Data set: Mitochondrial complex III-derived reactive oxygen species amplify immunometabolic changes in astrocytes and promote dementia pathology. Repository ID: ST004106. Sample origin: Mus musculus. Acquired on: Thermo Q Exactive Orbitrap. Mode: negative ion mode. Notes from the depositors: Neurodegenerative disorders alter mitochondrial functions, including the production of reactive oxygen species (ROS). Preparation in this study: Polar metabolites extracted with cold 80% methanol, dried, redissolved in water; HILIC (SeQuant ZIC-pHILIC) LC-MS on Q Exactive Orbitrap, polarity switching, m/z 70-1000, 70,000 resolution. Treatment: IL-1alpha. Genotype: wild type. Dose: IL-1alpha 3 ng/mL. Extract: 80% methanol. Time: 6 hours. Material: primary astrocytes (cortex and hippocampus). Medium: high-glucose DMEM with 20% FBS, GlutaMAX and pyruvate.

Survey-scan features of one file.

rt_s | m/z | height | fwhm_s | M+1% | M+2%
698 | 103.004 | 3.4e4 | 8 | - | -
698 | 136.051 | 3.4e4 | 7 | - | -
698 | 116.983 | 2.8e4 | 14 | - | -
700 | 251.989 | 2.1e5 | 15 | - | -
700 | 267.072 | 1.2e5 | 23 | - | -
700 | 99.045 | 1.2e5 | 23 | - | -
700 | 110.025 | 1.2e5 | 398 | - | -
700 | 114.056 | 9.3e4 | 88 | - | -
700 | 86.025 | 8.8e4 | 87 | - | -
700 | 323.035 | 6.9e4 | 11 | - | -
700 | 461.083 | 6.5e4 | 17 | - | -
700 | 435.026 | 6.3e4 | 14 | - | -
700 | 483.077 | 4.8e4 | 10 | - | -
700 | 236.004 | 4.7e4 | 10 | - | -
700 | 247.970 | 3.8e4 | 17 | - | -
700 | 92.025 | 3.1e4 | 19 | - | -
700 | 435.039 | 3.1e4 | 7 | - | -
700 | 155.071 | 2.9e4 | 7 | - | -
700 | 492.068 | 2.9e4 | 6 | - | -
701 | 266.004 | 2.6e5 | 23 | - | -
701 | 92.975 | 1.8e5 | 101 | - | -
701 | 94.980 | 1.1e5 | 64 | - | -
701 | 399.029 | 9.1e4 | 8 | - | -
701 | 129.092 | 5.5e4 | 64 | - | -
701 | 241.011 | 5.1e4 | 13 | - | -
701 | 440.050 | 4.6e4 | 12 | - | -
701 | 222.977 | 4.5e4 | 6 | - | -
701 | 461.096 | 4.1e4 | 10 | - | -
701 | 215.067 | 3.9e4 | 12 | - | -
701 | 163.051 | 3.9e4 | 17 | - | -
701 | 418.068 | 3.8e4 | 8 | - | -
701 | 429.058 | 3.4e4 | 11 | - | -
702 | 132.071 | 9.6e4 | 10 | - | -
702 | 191.986 | 8.1e4 | 15 | - | -
702 | 420.074 | 6.5e4 | 5 | - | -
702 | 421.023 | 6.2e4 | 8 | - | -
702 | 125.965 | 3.9e4 | 10 | - | -
703 | 287.037 | 3.5e5 | 11 | 16 | 17
703 | 217.083 | 2.9e5 | 16 | - | -
703 | 274.104 | 2.9e5 | 13 | 10 | -
